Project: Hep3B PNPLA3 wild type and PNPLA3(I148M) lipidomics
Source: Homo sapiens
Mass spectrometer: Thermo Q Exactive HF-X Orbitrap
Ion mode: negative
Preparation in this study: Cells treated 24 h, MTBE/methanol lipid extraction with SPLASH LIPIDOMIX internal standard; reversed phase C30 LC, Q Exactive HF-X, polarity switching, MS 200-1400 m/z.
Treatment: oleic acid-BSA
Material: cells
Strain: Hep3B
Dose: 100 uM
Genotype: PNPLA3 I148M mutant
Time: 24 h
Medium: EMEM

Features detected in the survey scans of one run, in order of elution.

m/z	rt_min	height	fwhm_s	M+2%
868.604	15.46	5.7e4	12	-
908.643	15.46	4.3e4	6	-
656.562	15.47	9.5e4	10	-
860.590	15.47	6.1e4	20	-
704.560	15.47	3.8e4	8	-
622.578	15.49	1.9e5	6	-
690.566	15.49	1.6e5	7	-
848.620	15.49	1.5e5	8	15
958.627	15.49	4.8e4	7	-
1044.857	15.49	4.3e4	21	-
314.112	15.50	4.6e4	26	-
655.564	15.52	1.8e5	9	-
628.544	15.52	1.5e5	6	36
730.576	15.52	8.1e4	10	-
816.613	15.54	1.7e5	25	-
823.607	15.54	8.2e4	11	-
1401.883	15.54	5.3e4	6	-
752.550	15.54	4.0e4	6	-
271.016	15.55	2.7e5	26	-
300.096	15.55	1.3e5	28	-
212.910	15.55	1.3e5	42	-
1425.883	15.55	4.7e4	6	-
227.982	15.55	3.8e4	23	-
202.939	15.56	4.6e4	28	-
275.076	15.56	4.2e4	25	-
720.590	15.56	4.0e4	20	-
1192.794	15.58	2.4e5	6	29
845.670	15.58	2.3e5	14	-
1207.813	15.58	4.4e4	5	-
1154.778	15.59	1.5e5	6	-
703.590	15.59	5.9e4	12	-
717.610	15.59	3.9e4	8	-
685.346	15.61	5.2e4	5	-
752.541	15.61	5.0e4	5	-
764.717	15.61	4.6e4	5	-
769.623	15.63	3.1e5	7	-
1016.725	15.63	2.8e5	5	24
810.601	15.63	8.2e4	9	-
940.605	15.63	6.3e4	5	-
758.980	15.63	5.8e4	5	-
776.641	15.64	1.6e5	5	-
720.577	15.64	1.5e5	5	-
871.664	15.64	9.1e4	6	-
582.530	15.64	5.9e4	19	-
202.928	15.64	5.8e4	13	-
696.615	15.66	2.5e5	7	-
652.589	15.66	2.1e5	5	-
214.370	15.66	1.5e5	20	-
866.630	15.66	1.2e5	16	-
990.646	15.66	1.0e5	7	-
657.475	15.66	9.7e4	5	-
1191.594	15.66	7.4e4	19	-
230.931	15.66	5.8e4	29	-
1197.611	15.66	5.1e4	8	-
757.647	15.66	4.8e4	11	-
764.603	15.67	2.8e5	8	-
893.648	15.67	1.9e5	14	-
206.972	15.67	1.4e5	125	-
221.154	15.67	8.3e4	21	-
754.576	15.67	8.3e4	5	-
481.162	15.67	8.2e4	16	-
1667.352	15.67	6.8e4	5	-
681.613	15.67	6.2e4	19	-
677.545	15.68	1.8e5	66	-
731.622	15.68	1.7e5	20	-
971.657	15.68	1.5e5	14	-
592.567	15.68	1.3e5	5	-
1123.608	15.68	1.2e5	11	-
796.588	15.68	1.1e5	10	-
802.561	15.68	9.8e4	70	-
649.514	15.68	9.8e4	11	-
236.105	15.68	8.6e4	34	-
214.425	15.68	5.9e4	18	-
243.160	15.68	5.5e4	10	-
1095.854	15.70	3.6e5	11	25
709.646	15.70	2.8e5	21	-
693.652	15.70	2.8e5	10	-
847.649	15.70	2.6e5	15	39
769.572	15.70	2.4e5	12	-
874.669	15.70	1.9e5	14	-
761.640	15.70	1.8e5	9	-
1129.625	15.70	1.3e5	18	-
1008.901	15.70	8.9e4	11	-
539.505	15.70	8.7e4	11	-
1057.630	15.70	6.9e4	6	-
795.589	15.70	6.8e4	37	-
315.254	15.70	6.1e4	11	-
214.670	15.70	5.9e4	13	-
611.562	15.70	5.6e4	4	-
1076.886	15.70	5.6e4	11	-
500.439	15.70	5.3e4	6	-
311.223	15.70	3.9e4	8	-
777.635	15.71	3.0e5	19	18
811.582	15.71	1.6e5	11	-
743.596	15.71	1.4e5	19	-
473.282	15.71	1.4e5	18	-
1738.338	15.71	1.3e5	8	-
1039.644	15.71	8.6e4	15	-
699.497	15.71	7.8e4	17	-
214.419	15.71	7.7e4	13	-
859.139	15.71	6.8e4	9	-
842.632	15.71	6.1e4	26	-
825.635	15.71	5.7e4	4	-
214.675	15.71	4.8e4	14	-
711.653	15.71	4.2e4	6	-
1670.353	15.73	3.5e5	11	61
792.613	15.73	2.8e5	20	-
1061.638	15.73	2.6e5	18	-
1055.620	15.73	1.5e5	19	-
857.210	15.73	1.3e5	11	-
943.712	15.73	1.1e5	14	-
915.635	15.73	1.0e5	13	-
610.561	15.73	8.7e4	20	-
1124.612	15.73	7.1e4	17	-
727.599	15.73	6.2e4	22	-
297.162	15.73	5.6e4	28	-
773.634	15.73	4.5e4	8	-
701.585	15.74	1.8e5	20	-
481.332	15.74	1.5e5	20	-
795.636	15.74	1.5e5	17	-
941.638	15.74	1.5e5	13	-
865.041	15.74	1.2e5	11	-
850.405	15.74	1.1e5	12	-
908.563	15.74	9.4e4	10	-
829.591	15.74	9.1e4	13	-
1806.325	15.74	8.3e4	6	-
1007.899	15.74	8.2e4	17	-
1051.827	15.74	7.9e4	8	-
294.179	15.74	7.1e4	13	-
483.442	15.74	7.0e4	29	-
207.088	15.74	6.8e4	25	-
926.614	15.74	6.5e4	21	-
859.732	15.74	6.4e4	5	-
851.393	15.74	6.1e4	12	-
866.061	15.74	5.2e4	13	-
302.830	15.74	4.7e4	23	-
841.623	15.74	4.6e4	12	-
840.574	15.76	2.8e5	11	-
710.651	15.76	1.6e5	17	-
909.690	15.76	1.2e5	13	-
983.841	15.76	1.1e5	7	-
799.669	15.76	1.0e5	4	-
935.581	15.76	1.0e5	11	-
1009.624	15.76	8.9e4	13	-
1585.261	15.76	8.4e4	7	-
1075.886	15.76	8.3e4	17	-
647.466	15.76	7.7e4	98	-
479.161	15.76	6.1e4	15	-
1611.277	15.77	1.8e5	6	58
1056.624	15.77	1.1e5	16	-
929.565	15.77	6.5e4	6	-
766.539	15.77	5.5e4	16	-
902.545	15.77	4.9e4	6	-
912.589	15.79	7.7e4	7	-
743.545	15.79	5.4e4	45	-
513.451	15.79	5.0e4	14	-
934.578	15.80	1.9e5	9	-
581.527	15.80	1.3e5	20	-
1063.645	15.80	6.4e4	16	-
996.549	15.80	6.3e4	7	-
910.694	15.80	6.1e4	16	-
462.322	15.80	5.7e4	17	-
618.583	15.82	3.6e5	5	-
681.579	15.82	2.6e5	6	-
1399.867	15.82	2.1e5	5	-
738.587	15.82	1.3e5	5	-
644.599	15.82	1.2e5	5	-
928.561	15.82	1.0e5	10	-
670.599	15.82	9.7e4	5	-
676.589	15.82	7.2e4	5	-
857.235	15.82	7.0e4	5	-
1679.265	15.82	5.7e4	7	-
1189.765	15.82	5.4e4	16	-
807.595	15.82	4.9e4	16	-
654.560	15.83	2.3e5	5	-
691.568	15.83	1.7e5	8	27
1234.764	15.83	1.2e5	6	-
367.264	15.83	9.9e4	7	-
707.595	15.83	6.8e4	5	-
1477.876	15.83	6.7e4	3	-
914.591	15.83	5.6e4	6	-
455.411	15.83	5.4e4	16	-
693.616	15.83	4.1e4	6	-
372.901	15.83	3.8e4	5	-
746.571	15.85	1.7e5	7	-
818.629	15.85	1.6e5	19	-
782.652	15.85	1.5e5	6	-
211.097	15.85	6.2e4	26	-
1120.775	15.85	5.4e4	5	-
248.953	15.85	4.9e4	8	-
269.212	15.85	4.2e4	25	-
943.643	15.85	4.0e4	21	-
1198.805	15.86	1.3e5	5	-
239.092	15.86	5.8e4	53	-
880.688	15.86	5.8e4	5	-
678.604	15.86	5.7e4	5	-
297.243	15.86	5.2e4	17	-
1197.612	15.86	5.0e4	10	-
825.622	15.88	2.8e5	11	-
1222.804	15.88	1.8e5	6	30
816.574	15.88	4.6e4	13	-
791.611	15.88	4.0e4	25	-
796.591	15.88	3.9e4	31	-
892.605	15.89	9.0e4	12	-
218.878	15.89	4.4e4	11	-
777.548	15.91	5.5e4	48	-
916.602	15.92	1.5e5	7	-
984.593	15.92	4.9e4	4	-
803.564	15.92	3.9e4	33	-
629.443	15.94	4.8e4	38	-
311.223	15.94	4.3e4	44	-
387.103	15.95	4.7e4	16	-
773.642	15.95	4.1e4	9	-
874.630	15.97	2.8e5	7	20
954.642	15.97	1.1e5	17	-
1035.623	15.97	8.3e4	21	-
742.575	15.97	4.9e4	13	-
595.325	15.97	4.8e4	20	-
780.592	15.97	4.4e4	6	-
771.637	15.98	3.3e5	20	-
967.635	15.98	1.9e5	20	-
928.626	15.98	1.4e5	19	-
961.619	15.98	8.9e4	13	-
1103.610	15.98	4.7e4	23	-
1645.339	15.98	4.6e4	8	-
868.644	16.00	1.6e5	25	-
640.589	16.00	1.2e5	6	-
969.643	16.00	4.9e4	12	-
757.647	16.00	4.1e4	7	-
778.616	16.01	3.8e5	6	13
710.628	16.01	3.1e5	5	15
708.577	16.01	1.1e5	9	-
818.591	16.01	9.8e4	15	-
955.645	16.01	6.0e4	23	-
894.660	16.03	1.7e5	21	-
773.645	16.03	5.0e4	14	-
227.982	16.03	4.0e4	5	-
664.623	16.03	3.9e4	4	-
786.603	16.04	8.6e4	8	-
836.629	16.04	5.3e4	23	-
215.129	16.04	4.4e4	52	-
962.622	16.04	4.2e4	13	-
817.578	16.04	4.0e4	12	-
839.619	16.04	4.0e4	10	-
1097.591	16.04	3.9e4	16	-
779.564	16.04	3.8e4	32	-
968.638	16.06	9.2e4	23	-
224.880	16.06	5.1e4	71	-
1277.846	16.06	4.6e4	9	-
951.677	16.06	4.6e4	17	-
713.538	16.06	4.2e4	46	-
912.670	16.07	7.8e4	34	-
821.632	16.07	5.4e4	21	-
695.595	16.08	2.5e5	5	-
668.576	16.08	2.3e5	6	41
632.599	16.08	1.8e5	6	-
1337.865	16.08	1.7e5	9	28
936.672	16.08	8.4e4	20	-
1373.843	16.08	6.7e4	6	85
1055.732	16.08	5.4e4	5	-
650.517	16.08	5.0e4	13	-
916.636	16.08	4.2e4	4	-
658.478	16.08	4.2e4	12	-
772.641	16.10	1.3e5	19	-
1004.725	16.10	1.2e5	7	21
792.583	16.10	1.1e5	6	-
1519.844	16.10	8.4e4	5	-
1029.605	16.10	5.8e4	12	-
776.603	16.12	3.7e5	6	-
708.615	16.12	2.4e5	6	-
1060.752	16.12	4.1e4	9	-
890.589	16.13	1.9e5	7	-
922.661	16.13	1.4e5	6	-
662.609	16.13	1.0e5	6	-
407.169	16.13	8.9e4	41	-
639.595	16.13	6.3e4	10	-
958.577	16.13	5.5e4	6	-
582.531	16.13	4.7e4	18	-
771.576	16.13	3.9e4	29	-
675.443	16.13	3.8e4	15	-
834.622	16.15	3.1e5	20	-
1264.774	16.15	9.0e4	5	-
660.594	16.15	7.6e4	4	-
937.675	16.15	5.3e4	19	-
728.580	16.15	5.0e4	4	-
1274.796	16.18	1.3e5	6	31
752.603	16.18	6.8e4	6	-
1510.937	16.18	6.2e4	4	-
1160.804	16.18	5.6e4	4	-
863.648	16.18	4.8e4	4	-
1342.782	16.18	4.1e4	4	-
667.514	16.18	4.0e4	11	-
840.575	16.19	7.9e4	9	-
742.633	16.19	6.4e4	99	-
684.616	16.19	5.1e4	7	-
218.878	16.19	4.3e4	34	-
692.620	16.20	3.8e5	5	10
764.603	16.20	2.1e5	7	13
696.616	16.20	1.1e5	6	-
860.594	16.20	5.6e4	26	-
300.097	16.22	1.4e5	35	-
778.639	16.22	9.2e4	13	-
1307.858	16.23	9.3e4	6	37
314.112	16.23	4.8e4	30	-
699.496	16.23	4.1e4	46	-
862.700	16.25	5.4e4	13	-
588.898	16.25	3.8e4	20	-
868.689	16.26	1.4e5	6	-
830.673	16.26	4.6e4	5	-
704.621	16.28	2.3e5	6	12
642.560	16.28	7.3e4	9	-
995.663	16.28	6.8e4	17	-
606.584	16.28	4.3e4	10	-
927.676	16.29	2.2e5	15	-
710.628	16.29	6.1e4	4	-
214.367	16.29	5.5e4	11	-
750.586	16.29	5.1e4	5	-
760.513	16.29	4.4e4	33	-
682.599	16.29	4.2e4	5	-
472.082	16.29	3.9e4	25	-
747.617	16.31	1.5e5	17	20
799.665	16.31	9.0e4	13	-
988.637	16.32	5.7e4	9	-
1063.650	16.32	4.2e4	15	-
634.578	16.34	4.8e4	4	-
275.076	16.34	4.1e4	46	-
1034.737	16.35	2.9e5	7	25
666.604	16.35	9.1e4	7	-
1051.827	16.35	7.9e4	6	-
654.596	16.35	6.6e4	10	-
734.593	16.35	6.4e4	6	-
988.731	16.37	5.3e4	5	-
850.634	16.38	3.6e5	6	19
812.619	16.38	2.8e5	9	-
983.840	16.38	1.3e5	9	28
1221.821	16.38	1.1e5	10	40
1175.816	16.38	4.3e4	5	-
477.161	16.38	3.8e4	12	-
711.560	16.40	5.7e4	12	-
584.533	16.40	3.9e4	14	-
293.176	16.41	3.4e5	10	-
1316.768	16.41	2.6e5	6	34
1264.754	16.41	7.6e4	5	-
221.154	16.41	6.5e4	8	-
939.680	16.41	6.1e4	14	-
1332.739	16.41	4.7e4	5	-
667.552	16.41	4.5e4	4	-
1134.787	16.43	2.5e5	6	31
693.569	16.43	1.7e5	5	-
1170.766	16.43	1.6e5	6	49
528.470	16.43	7.6e4	12	-
1044.758	16.43	7.4e4	6	-
1384.755	16.43	6.4e4	5	58
1310.750	16.43	5.9e4	5	-
1197.783	16.43	5.5e4	7	-
485.420	16.43	5.5e4	11	-
1238.752	16.43	5.1e4	5	-
556.501	16.43	5.1e4	15	-
611.562	16.43	5.0e4	20	-
299.259	16.43	3.8e4	32	-
737.577	16.44	1.3e5	8	-
481.332	16.44	1.3e5	11	-
236.105	16.44	8.3e4	9	-
368.961	16.44	8.1e4	52	-
1494.943	16.44	7.1e4	5	-
248.945	16.44	5.7e4	15	-
248.887	16.44	5.3e4	9	-
579.573	16.44	5.0e4	23	-
593.588	16.44	4.1e4	18	-
760.609	16.46	2.7e5	5	-
682.595	16.46	4.3e4	6	-
567.536	16.46	4.0e4	26	-
910.659	16.48	1.6e5	6	-
1385.889	16.48	5.6e4	4	-
265.148	16.48	3.9e4	22	-
668.577	16.49	1.6e5	5	34
885.707	16.49	9.6e4	15	-
695.596	16.49	9.1e4	6	-
632.599	16.49	8.9e4	6	-
835.682	16.49	5.7e4	13	-
796.668	16.49	5.3e4	5	-
874.701	16.50	1.6e5	5	-
898.699	16.50	9.2e4	5	-
760.514	16.50	4.4e4	8	-
1291.862	16.52	1.4e5	5	29
736.585	16.55	8.6e4	50	-
776.602	16.55	6.4e4	5	-
348.954	16.55	4.1e4	11	-
730.576	16.57	3.0e5	7	12
708.615	16.57	6.5e4	5	-
1208.823	16.57	6.4e4	5	-
1206.808	16.57	5.3e4	9	-
824.618	16.60	3.6e5	6	19
834.679	16.60	2.0e5	15	-
719.587	16.60	9.5e4	18	-
1097.860	16.60	3.9e4	8	-
786.602	16.61	2.1e5	11	-
859.589	16.61	1.0e5	14	-
1191.782	16.61	5.9e4	14	-
728.641	16.63	1.1e5	7	-
